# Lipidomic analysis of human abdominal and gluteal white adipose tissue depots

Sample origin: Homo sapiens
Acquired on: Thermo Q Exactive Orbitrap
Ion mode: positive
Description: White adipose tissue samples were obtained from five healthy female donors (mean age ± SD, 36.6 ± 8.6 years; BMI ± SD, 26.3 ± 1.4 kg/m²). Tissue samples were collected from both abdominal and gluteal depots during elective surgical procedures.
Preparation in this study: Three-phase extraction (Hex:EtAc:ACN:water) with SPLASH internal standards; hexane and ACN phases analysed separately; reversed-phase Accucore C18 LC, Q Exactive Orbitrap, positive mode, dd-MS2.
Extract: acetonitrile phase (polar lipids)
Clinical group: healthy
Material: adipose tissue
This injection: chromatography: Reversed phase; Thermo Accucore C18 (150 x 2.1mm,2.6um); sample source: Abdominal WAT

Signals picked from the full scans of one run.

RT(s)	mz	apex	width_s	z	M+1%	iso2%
1933	687.203	7.3e4	34	-	-	-
1933	353.231	7.2e4	66	-	-	-
1933	328.257	6.8e4	29	-	-	-
1933	281.212	6.8e4	16	-	-	-
1933	363.172	6.5e4	11	-	-	-
1936	478.845	4.4e5	541	-	-	-
1936	684.804	2.0e5	276	-	-	-
1936	383.316	8.4e4	504	-	-	-
1936	531.409	7.3e4	34	-	-	-
1936	633.807	6.9e4	37	-	-	-
1938	363.253	1.3e5	544	-	-	-
1938	279.181	9.2e4	1164	-	-	-
1938	549.488	8.5e4	515	-	-	-
1938	353.902	7.3e4	16	-	-	-
1938	367.247	6.5e4	16	-	-	-
1938	351.253	5.7e4	27	-	-	-
1941	750.795	2.5e5	244	-	-	-
1941	411.173	1.5e5	616	-	-	-
1941	862.751	1.2e5	682	-	-	-
1941	489.877	1.0e5	260	-	-	-
1941	839.753	9.0e4	664	-	-	-
1941	341.269	7.1e4	45	-	-	-
1941	295.213	6.8e4	21	-	-	-
1941	269.137	6.3e4	16	-	-	-
1944	415.273	3.2e5	866	-	-	-
1944	888.767	1.5e5	220	-	-	-
1944	352.984	8.6e4	72	-	-	-
1944	329.361	6.5e4	16	-	-	-
1944	429.844	6.0e4	13	-	-	-
1946	490.870	4.2e5	268	-	-	-
1946	505.864	2.7e5	1037	-	-	-
1946	385.235	1.5e5	610	-	-	-
1946	268.212	1.1e5	1290	-	-	-
1946	325.201	7.9e4	741	-	-	-
1946	448.351	6.9e4	29	-	-	-
1949	394.302	2.4e5	706	-	-	-
1949	641.839	2.2e5	284	-	-	-
1949	303.158	9.4e4	512	-	-	-
1949	439.151	7.1e4	56	-	-	-
1952	558.858	3.8e5	225	-	-	-
1952	336.129	3.3e5	706	-	-	-
1952	892.797	1.8e5	1088	-	-	-
1952	777.814	1.5e5	228	-	-	-
1952	845.801	1.4e5	186	-	-	-
1952	913.788	1.1e5	170	-	-	-
1952	305.173	8.5e4	24	-	-	-
1952	981.775	7.9e4	24	-	-	-
1952	724.610	7.8e4	289	-	-	-
1952	712.609	7.1e4	37	-	-	-
1954	515.893	6.2e5	154	-	-	-
1954	828.811	6.2e5	74	1	19	31
1954	583.880	5.8e5	53	-	-	-
1954	259.133	5.2e5	156	-	-	-
1954	896.798	4.7e5	16	-	-	-
1954	379.917	4.6e5	233	-	-	-
1954	299.111	4.5e5	321	-	-	-
1954	332.332	3.4e5	520	1	26	-
1954	1032.773	3.2e5	13	-	-	-
1954	343.296	3.1e5	355	-	-	-
1954	694.833	2.7e5	201	-	-	-
1954	762.821	2.2e5	151	-	-	-
1954	350.988	2.1e5	549	-	-	-
1954	340.358	2.0e5	738	-	-	-
1954	311.930	1.8e5	1183	-	-	-
1954	1168.748	1.6e5	13	-	-	-
1954	342.374	1.6e5	517	-	-	-
1954	291.195	1.4e5	1290	-	-	-
1954	362.226	7.3e4	32	-	-	-
1957	1076.796	6.3e5	8	-	-	-
1957	451.231	5.9e5	241	1	28	-
1957	651.868	5.1e5	16	-	-	-
1957	528.913	4.7e5	13	-	-	-
1957	474.941	4.6e5	16	-	-	-
1957	805.346	4.6e5	8	-	-	-
1957	365.106	4.2e5	16	-	-	-
1957	964.785	4.0e5	16	-	-	-
1957	737.360	4.0e5	8	-	-	-
1957	719.855	3.9e5	21	-	-	-
1957	839.341	3.7e5	8	-	-	-
1957	365.278	3.7e5	16	-	-	-
1957	787.842	3.6e5	16	-	-	-
1957	542.928	3.4e5	13	-	-	-
1957	771.353	3.3e5	8	-	-	-
1957	799.831	3.2e5	11	-	-	-
1957	855.829	3.1e5	13	-	-	-
1957	610.916	2.9e5	13	-	-	-
1957	867.819	2.9e5	11	-	-	-
1957	731.844	2.9e5	11	-	-	-
1957	392.937	2.9e5	13	-	-	-
1957	765.838	2.9e5	11	-	-	-
1957	384.208	2.6e5	21	-	-	-
1957	697.850	2.5e5	13	-	-	-
1957	901.812	2.5e5	11	1	50	-
1957	304.155	2.5e5	34	-	-	-
1957	678.903	2.5e5	11	-	-	-
1957	923.816	2.4e5	13	-	-	-
1957	417.346	2.3e5	215	-	-	-
1957	1100.760	2.3e5	13	-	-	-
1957	833.825	2.3e5	11	-	-	-
1957	746.890	2.2e5	13	-	-	-
1957	847.332	2.2e5	11	-	-	-
1957	991.804	2.2e5	13	-	-	-
1957	406.953	2.2e5	19	-	-	-
1957	779.346	2.0e5	8	-	-	-
1957	1059.790	2.0e5	11	-	-	-
1957	898.796	1.9e5	24	-	-	-
1957	284.332	1.8e5	16	-	-	-
1957	317.115	1.6e5	19	-	-	-
1957	651.336	1.6e5	24	-	-	-
1957	294.241	1.5e5	50	-	-	-
1957	966.784	1.4e5	24	-	-	-
1957	479.263	1.3e5	239	-	-	-
1957	623.305	1.3e5	16	-	-	-
1957	457.276	1.3e5	40	-	-	-
1957	315.178	1.2e5	16	-	-	-
1957	676.860	1.1e5	11	-	-	-
1957	319.225	9.9e4	331	-	-	-
1957	289.178	9.3e4	608	-	-	-
1957	356.289	8.1e4	64	-	-	-
1957	257.174	7.9e4	16	-	-	-
1960	273.168	6.6e5	24	-	-	-
1960	650.851	6.5e5	11	-	-	-
1960	718.838	5.6e5	11	-	-	-
1960	596.900	4.2e5	13	-	-	-
1960	786.826	4.0e5	11	-	-	-
1960	351.100	4.0e5	37	-	-	-
1960	664.887	3.8e5	13	-	-	-
1960	854.813	3.8e5	8	-	-	-
1960	812.832	3.4e5	8	2	67	-
1960	732.875	3.3e5	13	-	-	-
1960	990.788	3.0e5	8	-	-	-
1960	909.802	2.6e5	11	-	-	-
1960	922.801	2.5e5	8	-	-	-
1960	800.863	2.5e5	11	-	-	-
1960	880.821	2.4e5	11	-	-	-
1960	310.913	2.4e5	8	-	-	-
1960	255.978	2.4e5	8	-	-	-
1960	841.816	1.9e5	11	-	-	-
1960	807.822	1.9e5	11	-	-	-
1960	868.853	1.8e5	11	-	-	-
1960	943.798	1.8e5	11	-	-	-
1960	1058.774	1.7e5	8	-	-	-
1960	257.137	1.7e5	24	-	-	-
1960	261.111	1.6e5	59	-	-	-
1960	271.189	1.5e5	43	-	-	-
1960	261.131	1.4e5	11	-	-	-
1960	459.941	1.2e5	11	-	-	-
1960	331.210	1.2e5	16	-	-	-
1962	708.821	6.0e5	13	-	-	-
1962	776.808	4.9e5	13	-	-	-
1962	272.945	4.7e5	27	-	-	-
1962	844.796	4.4e5	11	-	-	-
1962	408.920	3.3e5	24	-	-	-
1962	912.783	3.1e5	11	-	-	-
1962	340.932	2.7e5	24	-	-	-
1962	399.179	2.2e5	19	-	-	-
1962	1048.758	2.2e5	11	-	-	-
1962	875.812	1.8e5	11	-	-	-
1962	257.147	1.8e5	13	-	-	-
1962	1116.745	1.5e5	11	-	-	-
1962	739.835	1.3e5	11	-	-	-
1962	520.833	1.3e5	16	-	-	-
1962	452.845	1.3e5	16	-	-	-
1962	255.220	7.9e4	13	-	-	-
1965	476.908	2.4e5	21	-	-	-
1965	544.895	2.0e5	21	-	-	-
1965	612.883	1.9e5	19	-	-	-
1965	748.857	1.3e5	13	-	-	-
1965	816.845	1.1e5	13	-	-	-
1965	314.098	9.8e4	13	-	-	-
1968	680.870	1.4e5	19	-	-	-
1968	292.172	9.2e4	19	-	-	-
1968	252.160	8.2e4	27	-	-	-
1968	684.613	3.4e4	103	-	-	-
1970	510.816	1.8e5	19	-	-	-
1970	578.803	1.5e5	16	-	-	-
1970	550.852	1.2e5	19	-	-	-
1970	646.790	1.2e5	16	-	-	-
1970	618.840	1.1e5	16	-	-	-
1970	714.778	1.0e5	16	-	-	-
1970	686.827	8.7e4	16	-	-	-
1970	782.766	7.5e4	11	-	-	-
1970	850.752	6.3e4	11	-	-	-
1970	760.770	3.3e4	13	-	-	-
1973	374.840	2.3e5	19	-	-	-
1973	442.828	2.1e5	19	-	-	-
1973	414.877	1.5e5	22	-	-	-
1973	482.865	1.4e5	19	-	-	-
1973	560.873	1.2e5	22	-	-	-
1973	254.139	1.2e5	41	-	-	-
1973	628.860	7.1e4	24	-	-	-
1973	516.772	6.4e4	16	-	-	-
1973	702.804	5.6e4	16	-	-	-
1973	770.793	5.3e4	11	-	-	-
1973	652.748	5.2e4	13	-	-	-
1973	673.627	4.9e4	33	-	-	-
1973	682.232	4.7e4	44	-	-	-
1973	255.064	4.4e4	22	-	-	-
1973	692.783	3.7e4	11	-	-	-
1973	385.874	3.5e4	16	-	-	-
1973	601.217	3.5e4	30	-	-	-
1973	656.016	3.4e4	30	-	-	-
1973	453.862	3.3e4	13	-	-	-
1976	306.852	3.6e5	25	-	-	-
1976	424.898	2.0e5	27	-	-	-
1976	346.889	1.6e5	25	1	18	20
1976	492.885	1.3e5	22	-	-	-
1976	566.830	1.0e5	19	-	-	-
1976	426.802	9.6e4	19	-	-	-
1976	634.817	7.9e4	16	-	-	-
1976	488.822	7.6e4	14	-	-	-
1976	448.784	6.9e4	16	-	-	-
1976	624.796	5.5e4	13	-	-	-
1976	556.809	5.4e4	16	-	-	-
1976	584.760	5.0e4	11	-	-	-
1976	700.042	5.0e4	25	-	-	-
1976	601.050	4.7e4	46	-	-	-
1976	322.826	4.5e4	19	-	-	-
1976	708.761	4.5e4	11	-	-	-
1976	620.595	4.2e4	11	-	-	-
1976	691.237	4.1e4	11	-	-	-
1976	638.205	4.0e4	13	-	-	-
1976	682.432	4.0e4	41	-	-	-
1976	708.647	3.9e4	35	-	-	-
1976	674.853	3.4e4	11	-	-	-
1976	308.848	3.2e4	11	-	-	-
1976	337.274	2.7e4	87	-	-	-
1976	580.801	2.5e4	11	-	-	-
1978	284.870	2.7e5	27	-	-	-
1978	278.901	1.6e5	33	-	-	-
1978	498.842	1.4e5	25	-	-	-
1978	404.820	1.2e5	22	-	-	-
1978	420.834	8.4e4	19	-	-	-
1978	640.774	5.1e4	16	-	-	-
1978	606.866	4.5e4	16	-	-	-
1978	680.810	3.7e4	14	-	-	-
1978	593.545	3.6e4	44	-	-	-
1978	446.828	3.3e4	25	-	-	-
1978	659.585	3.3e4	41	-	-	-
1978	524.772	3.1e4	11	-	-	-
1978	416.318	2.7e4	63	-	-	-
1978	494.778	2.7e4	14	-	-	-
1978	386.926	2.5e4	14	-	-	-
1978	502.789	2.5e4	14	-	-	-
1981	262.889	2.0e5	35	-	-	-
1981	430.854	1.8e5	30	-	-	-
1981	436.811	1.2e5	27	-	-	-
1981	382.838	1.0e5	30	-	-	-
1981	352.846	1.0e5	25	-	-	-
1981	504.799	8.6e4	22	-	-	-
1981	572.786	6.0e4	19	-	-	-
1981	538.879	5.9e4	25	-	-	-
1981	270.972	4.9e4	41	-	-	-
1981	578.743	4.2e4	11	-	-	-
1981	404.808	3.4e4	19	-	-	-
1981	528.428	2.8e4	41	-	-	-
1981	300.845	2.7e4	22	-	-	-
1981	372.311	2.7e4	11	-	-	-
1981	440.872	2.7e4	16	-	-	-
1984	544.836	6.2e4	30	-	-	-
1984	330.863	6.1e4	30	-	-	-
1984	612.823	4.9e4	27	-	-	-
1984	510.755	4.7e4	22	-	-	-
1984	690.834	4.1e4	33	-	-	-
1984	644.909	3.8e4	84	-	-	-
1984	691.037	3.7e4	41	-	-	-
1984	622.896	3.6e4	95	-	-	-
1984	699.842	3.5e4	33	-	-	-
1984	618.779	3.5e4	16	-	-	-
1984	634.757	3.4e4	30	-	-	-
1984	735.063	3.3e4	38	-	-	-
1984	696.788	3.2e4	22	-	-	-
1984	488.773	2.9e4	16	-	-	-
1984	584.698	2.7e4	11	-	-	-
1984	708.848	2.6e4	14	-	-	-
1984	442.766	2.5e4	14	-	-	-
1984	702.744	2.3e4	11	-	-	-
1987	346.841	1.0e5	68	-	-	-
1987	476.848	9.0e4	33	-	-	-
1987	470.892	7.5e4	44	-	-	-
1987	482.805	4.8e4	30	-	-	-
1987	717.653	3.3e4	49	-	-	-
1987	562.716	3.3e4	14	-	-	-
1987	384.797	2.9e4	36	-	-	-
1987	420.901	2.9e4	25	-	-	-
1989	402.903	1.1e5	74	1	20	-
1989	408.861	7.3e4	36	-	-	-
1989	566.769	5.3e4	38	-	-	-
1989	615.726	4.5e4	63	-	-	-
1989	637.572	3.9e4	38	-	-	-
1989	593.379	3.9e4	25	3	89	-
1989	540.735	3.6e4	30	-	-	-
1989	518.753	3.4e4	27	-	-	-
1989	341.862	2.9e4	79	-	-	-
1989	608.555	2.9e4	41	-	-	-
1989	735.264	2.8e4	33	-	-	-
1989	458.861	2.7e4	25	-	-	-
1989	360.893	2.4e4	25	-	-	-
1989	313.164	2.4e4	33	-	-	-
1989	303.903	2.0e4	14	-	-	-
1992	400.930	3.7e4	38	-	-	-
1992	522.840	2.7e4	22	-	-	-
1992	726.659	2.3e4	14	-	-	-
1992	331.003	2.3e4	19	-	-	-
1992	572.726	2.3e4	16	-	-	-
1995	334.916	1.2e5	77	-	-	-
1995	420.784	6.7e4	47	-	-	-
1995	326.986	5.8e4	52	-	-	-
1995	398.803	5.6e4	46	-	-	-
1995	300.025	4.7e4	60	-	-	-
1995	414.817	4.2e4	30	-	-	-
1995	284.939	4.2e4	71	-	-	-
1995	313.911	4.0e4	52	-	-	-
1995	630.234	3.6e4	41	3	94	-
1995	612.760	3.4e4	52	-	-	-
1995	266.928	3.3e4	76	-	-	-
1995	316.929	2.9e4	55	-	-	-
1995	674.792	2.8e4	38	-	-	-
1995	528.391	2.0e4	22	-	-	-
1997	381.899	4.4e4	52	-	-	-
1997	456.944	3.5e4	52	-	-	-
1997	628.740	3.0e4	55	-	-	-
1997	680.750	2.3e4	16	-	-	-
1997	463.890	2.2e4	38	-	-	-
1997	354.937	2.1e4	27	-	-	-
1997	379.937	2.0e4	30	-	-	-
1997	355.249	1.9e4	33	-	-	-
2000	430.794	1.0e5	79	-	-	-
2000	637.906	3.5e4	38	-	-	-
2000	357.956	3.3e4	66	-	-	-
2000	417.848	3.2e4	36	-	-	-
2000	600.850	3.1e4	60	-	-	-
2000	794.724	2.9e4	89	-	-	-
2000	388.306	2.8e4	38	-	-	-
2000	373.969	2.5e4	36	-	-	-
2000	340.873	2.4e4	22	-	-	-
2000	362.255	2.2e4	27	-	-	-
2003	307.955	5.3e4	63	-	-	-
2003	645.076	3.5e4	108	-	-	-
2003	280.994	3.4e4	41	-	-	-
2003	315.909	3.0e4	63	-	-	-
2003	752.674	2.9e4	16	-	-	-
2003	691.238	2.4e4	14	-	-	-
2003	517.395	2.4e4	27	-	-	-
2003	351.987	2.4e4	22	-	-	-
2003	346.223	2.2e4	27	-	-	-
2006	292.943	4.4e4	63	-	-	-
2006	358.883	3.6e4	44	-	-	-
2006	376.821	3.5e4	47	-	-	-
2006	347.899	3.0e4	78	-	-	-
2006	279.033	2.7e4	55	-	-	-
2006	475.384	2.2e4	76	-	-	-
2006	416.302	2.2e4	47	-	-	-
2006	696.727	2.1e4	22	-	-	-
2006	356.279	2.0e4	14	-	-	-
2008	403.833	5.2e4	82	-	-	-
2008	532.862	4.5e4	76	-	-	-
2008	530.888	2.4e4	27	-	-	-
2008	296.864	2.4e4	52	-	-	-
2008	338.925	2.1e4	36	-	-	-
2011	464.874	6.9e4	71	-	-	-
2011	348.933	3.5e4	73	-	-	-
2011	684.754	2.2e4	49	-	-	-
2014	376.872	3.0e4	55	-	-	-
2014	546.866	2.7e4	71	-	-	-
2014	325.917	2.3e4	44	-	-	-
2014	594.833	2.2e4	27	-	-	-
2017	436.929	2.9e4	36	-	-	-
2017	437.913	2.6e4	27	-	-	-
2017	527.834	2.3e4	44	-	-	-
2017	372.311	2.1e4	30	-	-	-
2017	360.239	2.1e4	27	-	-	-
2019	367.964	4.1e4	71	-	-	-
2019	542.408	2.5e4	49	-	-	-
2019	344.280	2.4e4	62	-	-	-
2019	459.848	2.4e4	27	-	-	-
2019	652.553	2.4e4	49	-	-	-
2022	370.916	3.2e4	57	-	-	-
2022	496.823	2.3e4	71	-	-	-
2022	257.101	2.0e4	14	-	-	-
2022	414.897	2.0e4	25	-	-	-
2025	820.739	2.4e4	84	-	-	-
2028	486.808	3.3e4	57	-	-	-
2028	274.976	3.0e4	89	-	-	-
2028	526.432	2.3e4	41	-	-	-
2028	255.123	1.9e4	19	-	-	-
2030	430.875	3.4e4	86	-	-	-
2030	346.223	1.9e4	16	-	-	-
2033	385.903	4.0e4	76	-	-	-
2033	610.811	3.5e4	76	-	-	-
2033	542.824	2.6e4	60	-	-	-
2033	351.896	2.5e4	81	-	-	-
2033	354.886	2.2e4	62	-	-	-
2033	433.898	2.2e4	35	-	-	-
2036	586.470	1.9e4	30	-	-	-
2039	286.847	2.4e4	22	-	-	-
2039	314.197	2.3e4	68	-	-	-
2039	305.174	2.1e4	27	-	-	-
2041	637.572	2.7e4	46	-	-	-
2041	290.285	2.2e4	13	-	-	-
